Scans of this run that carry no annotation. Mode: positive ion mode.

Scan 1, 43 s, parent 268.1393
(265.0186 5)
(239.9167 5)
(219.0159 5)
(207.1200 16)
(206.1192 100)
(201.0059 5)
(200.0012 6)
(170.9477 8)
(138.0365 5)
(109.0275 6)

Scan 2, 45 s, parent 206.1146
(190.0542 37)
(188.0448 42)
(187.1062 49)
(183.0434 43)
(181.0121 40)
(177.0186 42)
(163.0050 39)
(162.0553 100)
(146.0621 85)
(76.0405 34)

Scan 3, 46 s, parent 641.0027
(641.0092 100)
(602.0226 33)
(496.1559 36)
(484.7927 33)
(472.1144 53)
(420.2688 32)
(414.0663 31)
(411.4621 38)
(357.2155 35)
(184.0862 37)

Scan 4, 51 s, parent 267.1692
(267.1714 100)
(251.1459 8)
(250.1438 39)
(245.0403 11)
(225.0445 7)
(205.0069 7)
(179.0715 13)
(140.1413 7)
(137.0600 31)
(136.9860 6)

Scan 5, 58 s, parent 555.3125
(535.5515 8)
(506.5478 11)
(467.5402 8)
(419.1235 11)
(358.0745 8)
(348.9365 7)
(290.1602 17)
(289.1511 100)
(242.1481 8)
(208.9522 11)

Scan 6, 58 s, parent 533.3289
(469.0470 7)
(462.9840 6)
(414.7162 7)
(351.8586 6)
(335.9695 7)
(277.9396 6)
(268.1738 29)
(267.1701 100)
(250.1455 17)
(137.0596 15)

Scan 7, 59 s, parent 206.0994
(189.0752 11)
(188.0706 100)
(170.0616 6)
(159.0906 4)
(146.0604 47)
(144.0795 9)
(143.0686 8)
(138.9666 5)
(129.9608 4)
(118.0648 14)

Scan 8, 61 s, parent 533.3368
(462.9812 4)
(409.9938 4)
(397.9033 4)
(345.1223 4)
(286.8865 4)
(275.3463 5)
(268.1718 11)
(267.1722 100)
(250.1462 17)
(123.1336 5)

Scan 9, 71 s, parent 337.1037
(337.1047 100)
(331.2104 9)
(294.9828 7)
(289.1453 7)
(266.0797 6)
(263.0576 6)
(248.9517 6)
(241.0889 6)
(210.9390 6)
(130.0619 5)

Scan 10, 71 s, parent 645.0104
(645.0086 100)
(622.0345 22)
(617.9653 14)
(535.9453 25)
(526.3591 14)
(501.3829 14)
(440.0906 21)
(419.1344 15)
(303.9902 18)
(83.0220 16)

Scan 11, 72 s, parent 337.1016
(337.1035 100)
(331.2198 6)
(327.9634 6)
(277.9374 6)
(273.0132 5)
(239.0011 5)
(191.0038 5)
(178.0713 5)
(130.0669 6)
(85.0974 5)

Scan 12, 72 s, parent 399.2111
(399.2090 44)
(345.1812 100)
(340.3760 11)
(330.0799 11)
(267.1629 15)
(250.1408 26)
(166.1125 10)
(150.0952 23)
(149.0591 13)
(137.0570 24)

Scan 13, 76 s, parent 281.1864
(281.1897 100)
(265.1546 12)
(264.1680 9)
(263.9115 11)
(222.0249 9)
(199.1798 9)
(138.0658 13)
(137.0594 15)
(125.0982 12)
(97.0993 10)

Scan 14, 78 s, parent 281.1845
(281.1850 100)
(269.1779 7)
(258.9936 6)
(208.9452 7)
(195.0158 7)
(139.1213 8)
(137.0597 57)
(128.1100 7)
(119.0549 7)
(86.0972 9)

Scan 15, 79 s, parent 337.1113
(332.2219 75)
(331.2127 67)
(312.9386 73)
(306.0376 100)
(289.9136 73)
(288.9211 58)
(269.0772 69)
(221.0403 60)
(216.7477 62)
(199.1257 52)

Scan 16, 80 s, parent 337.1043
(337.1060 100)
(314.9278 6)
(294.1527 6)
(293.9023 6)
(285.0675 5)
(264.0072 5)
(244.9429 5)
(241.2030 6)
(209.0733 6)
(189.9447 6)

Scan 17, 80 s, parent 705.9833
(645.0157 17)
(644.0065 100)
(604.3964 15)
(602.0296 9)
(594.4276 9)
(550.7967 12)
(514.0250 9)
(507.9094 10)
(339.3799 11)
(185.0374 9)

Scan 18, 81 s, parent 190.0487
(190.0510 100)
(167.9794 7)
(167.9638 6)
(167.9289 7)
(163.0583 6)
(163.0276 7)
(162.0560 77)
(148.0361 6)
(144.0455 20)
(132.9540 6)

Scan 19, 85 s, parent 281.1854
(281.1883 100)
(272.0805 5)
(264.1557 5)
(168.0517 5)
(167.0556 4)
(153.9690 5)
(137.0593 57)
(103.1286 4)
(86.0970 19)
(83.0842 11)

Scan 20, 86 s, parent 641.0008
(641.0071 100)
(603.0199 22)
(602.0189 52)
(563.0612 19)
(540.8421 22)
(492.0306 27)
(422.6984 20)
(399.0891 22)
(376.1913 24)
(355.9944 21)

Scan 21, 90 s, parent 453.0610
(453.0602 78)
(300.0421 20)
(283.0351 17)
(282.0279 100)
(264.0210 40)
(212.9175 12)
(210.0384 12)
(202.0134 13)
(192.0342 19)
(162.0524 12)

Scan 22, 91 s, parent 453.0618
(453.0600 100)
(282.0284 63)
(273.0261 32)
(264.0212 54)
(256.0483 32)
(246.0090 23)
(238.0288 16)
(220.0295 23)
(210.0498 18)
(202.0166 13)

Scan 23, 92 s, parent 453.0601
(453.0626 57)
(300.0405 18)
(282.0309 100)
(273.0245 15)
(264.0226 21)
(256.0463 16)
(238.0370 24)
(220.0302 19)
(210.0389 16)
(208.0640 12)

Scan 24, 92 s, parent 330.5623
(282.0308 49)
(264.0168 18)
(256.0472 14)
(254.0329 13)
(220.0265 10)
(210.0442 11)
(208.0587 39)
(190.0525 22)
(163.0602 12)
(162.0553 100)

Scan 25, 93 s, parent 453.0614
(453.0622 100)
(300.0344 34)
(282.0313 95)
(273.0242 33)
(264.0163 31)
(238.0458 20)
(230.0406 19)
(228.0544 16)
(220.0285 17)
(162.0543 21)

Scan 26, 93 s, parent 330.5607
(300.0394 14)
(282.0293 41)
(264.0194 18)
(256.0520 15)
(238.0357 8)
(210.0467 9)
(208.0598 25)
(192.0282 7)
(190.0497 22)
(162.0551 100)

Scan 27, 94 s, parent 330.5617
(300.0373 17)
(282.0277 79)
(264.0195 24)
(238.0380 26)
(220.0285 16)
(210.0437 20)
(208.0624 49)
(202.0145 20)
(190.0509 43)
(162.0539 100)

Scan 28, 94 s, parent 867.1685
(661.1218 6)
(660.1118 24)
(471.0722 33)
(455.0652 7)
(454.0637 21)
(453.0598 100)
(300.0367 9)
(282.0283 60)
(264.0170 26)
(246.0061 12)

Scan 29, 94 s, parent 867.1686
(661.1216 17)
(660.1144 48)
(472.0746 7)
(471.0713 39)
(454.0683 15)
(453.0603 100)
(300.0377 8)
(282.0282 36)
(264.0195 15)
(246.0074 10)

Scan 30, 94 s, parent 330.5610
(300.0434 16)
(282.0275 49)
(264.0187 18)
(256.0508 10)
(254.0332 12)
(210.0441 10)
(208.0628 30)
(190.0502 40)
(163.0565 10)
(162.0549 100)

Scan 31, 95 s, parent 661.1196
(471.0704 31)
(454.0625 25)
(453.0626 100)
(359.0439 10)
(300.0393 10)
(282.0283 52)
(264.0190 33)
(246.0052 10)
(208.0612 22)
(162.0552 12)

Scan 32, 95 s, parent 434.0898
(282.0290 11)
(231.0447 4)
(230.0420 100)
(208.0576 7)
(190.0506 5)
(162.0559 15)

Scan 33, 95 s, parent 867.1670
(661.1170 14)
(660.1152 55)
(472.0770 9)
(471.0689 34)
(454.0632 25)
(453.0611 100)
(282.0296 42)
(264.0186 17)
(246.0072 10)
(220.0283 9)

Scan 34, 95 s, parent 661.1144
(472.0698 9)
(471.0719 29)
(454.0695 12)
(453.0616 100)
(300.0387 9)
(282.0297 43)
(264.0194 27)
(220.0277 9)
(208.0599 21)
(162.0545 10)

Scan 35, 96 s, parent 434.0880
(300.0428 3)
(282.0319 11)
(264.0160 6)
(248.0513 3)
(238.0405 3)
(231.0453 4)
(230.0420 100)
(208.0607 7)
(190.0483 6)
(162.0558 21)

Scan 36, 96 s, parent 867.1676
(661.1200 15)
(660.1135 40)
(472.0748 10)
(471.0723 39)
(454.0643 28)
(453.0615 100)
(300.0374 7)
(282.0279 34)
(264.0182 20)
(246.0085 8)

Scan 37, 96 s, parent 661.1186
(471.0686 29)
(455.0680 8)
(454.0684 13)
(453.0592 100)
(300.0377 10)
(282.0289 52)
(273.0266 9)
(264.0163 28)
(208.0613 20)
(162.0548 13)

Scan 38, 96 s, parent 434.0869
(282.0320 12)
(264.0161 3)
(238.0430 5)
(231.0471 4)
(230.0426 100)
(230.0076 5)
(208.0612 13)
(190.0501 6)
(163.0590 4)
(162.0551 24)

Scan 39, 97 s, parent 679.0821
(476.0464 11)
(475.0312 12)
(472.5349 20)
(472.0361 100)
(470.0455 10)
(469.0375 51)
(465.0389 12)
(453.0597 12)
(379.0340 12)
(226.0179 10)

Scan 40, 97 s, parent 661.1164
(471.0748 28)
(454.0540 16)
(453.0622 100)
(359.0418 12)
(282.0289 48)
(273.0225 11)
(264.0150 25)
(208.0609 14)
(202.0175 8)
(162.0563 17)

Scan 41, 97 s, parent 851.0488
(644.0091 15)
(636.0543 7)
(566.0247 7)
(475.1092 8)
(439.0780 16)
(437.0835 13)
(412.7289 7)
(368.1868 7)
(231.0480 8)
(230.0414 100)

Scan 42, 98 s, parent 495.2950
(495.2945 100)
(493.2767 24)
(466.2751 9)
(454.0573 7)
(453.0560 9)
(378.0069 7)
(350.1889 9)
(283.0361 7)
(282.0289 14)
(155.1176 22)

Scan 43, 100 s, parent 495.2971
(495.2969 100)
(493.2760 24)
(485.4268 6)
(421.2135 6)
(322.1393 6)
(265.0871 6)
(239.1062 9)
(229.2058 7)
(155.1176 21)
(112.1110 6)

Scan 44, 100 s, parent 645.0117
(645.0179 100)
(602.0432 59)
(514.4667 61)
(508.9045 59)
(506.4316 71)
(494.9531 59)
(483.1046 88)
(407.9990 59)
(252.0195 57)
(169.0696 61)

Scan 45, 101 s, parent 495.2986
(495.2944 100)
(493.2805 25)
(476.2523 6)
(350.1314 6)
(239.1095 5)
(212.1793 8)
(155.1192 16)
(145.0643 6)
(112.1127 8)
(98.0985 9)

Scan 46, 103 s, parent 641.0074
(640.9988 100)
(603.0285 45)
(602.0306 81)
(578.4871 42)
(554.0353 52)
(526.2592 39)
(455.1783 38)
(393.9460 55)
(237.0498 41)
(220.0257 42)

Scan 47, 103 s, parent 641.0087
(641.0031 100)
(602.0296 49)
(587.8274 31)
(578.9136 36)
(517.2928 36)
(509.2654 26)
(477.4760 36)
(443.0065 38)
(403.1150 25)
(245.9478 25)

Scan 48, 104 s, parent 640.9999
(616.4333 53)
(602.0392 100)
(595.0092 47)
(582.0139 58)
(549.9183 53)
(543.3053 47)
(508.5514 62)
(470.0937 51)
(353.9481 49)
(332.9756 45)

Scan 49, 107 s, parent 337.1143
(313.2145 74)
(294.0782 100)
(280.1449 67)
(272.9731 76)
(237.1208 74)
(220.0526 71)
(214.8191 79)
(211.0126 67)
(193.2072 86)
(173.1291 67)

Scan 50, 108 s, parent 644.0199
(644.0120 100)
(641.5038 5)
(640.9987 15)
(602.0172 4)
(568.5076 3)
(564.0727 3)
(558.6607 2)
(489.3483 3)
(352.0388 2)
(312.0460 2)

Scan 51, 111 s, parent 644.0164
(644.0103 100)
(642.0073 4)
(640.9868 12)
(602.0261 8)
(599.0399 4)
(561.9219 4)
(547.3662 3)
(495.9041 3)
(379.8750 4)
(83.0233 3)

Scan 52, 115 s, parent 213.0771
(195.0621 32)
(167.0670 11)
(153.0551 100)
(152.8522 8)
(151.0400 6)
(145.0188 6)
(144.0032 9)
(126.0359 6)
(125.9850 9)
(102.9721 7)

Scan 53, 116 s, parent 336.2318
(334.1333 35)
(292.0839 35)
(287.0422 100)
(277.1422 31)
(226.9118 29)
(218.0593 28)
(206.1178 49)
(205.0703 33)
(204.0991 31)
(120.0792 29)

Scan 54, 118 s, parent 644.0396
(641.4871 66)
(641.0088 100)
(602.0450 54)
(583.0026 47)
(582.6063 39)
(541.0306 45)
(497.8460 37)
(476.3080 42)
(344.0735 35)
(129.1341 37)

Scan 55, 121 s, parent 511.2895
(511.2886 100)
(437.2075 8)
(398.1852 12)
(355.9551 8)
(340.2177 8)
(324.1343 7)
(321.2144 6)
(213.1162 7)
(138.1031 7)
(129.1361 8)

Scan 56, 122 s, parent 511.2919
(511.2940 100)
(494.2695 14)
(493.1030 11)
(437.2163 11)
(431.0284 16)
(368.8381 11)
(267.0615 25)
(213.0064 10)
(185.1697 9)
(180.9220 11)

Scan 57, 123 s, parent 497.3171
(497.3118 100)
(495.2904 16)
(454.9834 11)
(377.2595 19)
(362.2359 10)
(349.2524 9)
(303.1706 10)
(275.1820 9)
(147.0411 20)
(112.1113 10)

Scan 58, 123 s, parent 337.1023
(337.1035 100)
(330.9062 11)
(321.8998 9)
(319.1799 10)
(306.1059 9)
(293.7074 9)
(231.1217 8)
(217.0900 7)
(200.1334 9)
(120.0849 9)

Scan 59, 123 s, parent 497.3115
(497.3120 100)
(495.2934 11)
(455.5202 6)
(377.2508 8)
(362.9123 5)
(362.2524 6)
(349.2578 5)
(348.2285 7)
(204.0982 5)
(147.0443 9)

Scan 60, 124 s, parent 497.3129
(497.3143 100)
(495.2976 14)
(377.2545 12)
(373.6917 6)
(348.2309 5)
(204.1008 12)
(155.1173 4)
(147.0421 9)
(129.1396 10)
(112.1124 5)

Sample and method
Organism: Homo sapiens
Acquired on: impact
Study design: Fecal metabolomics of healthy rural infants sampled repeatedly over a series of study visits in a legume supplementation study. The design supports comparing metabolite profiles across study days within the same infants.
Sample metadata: time: day 12; material: feces; method: C18 reverse phase, ESI positive, Maxis Impact HD; extract: ethanol-water (9:1); clinical group: healthy
Project: Malawi Legume Study
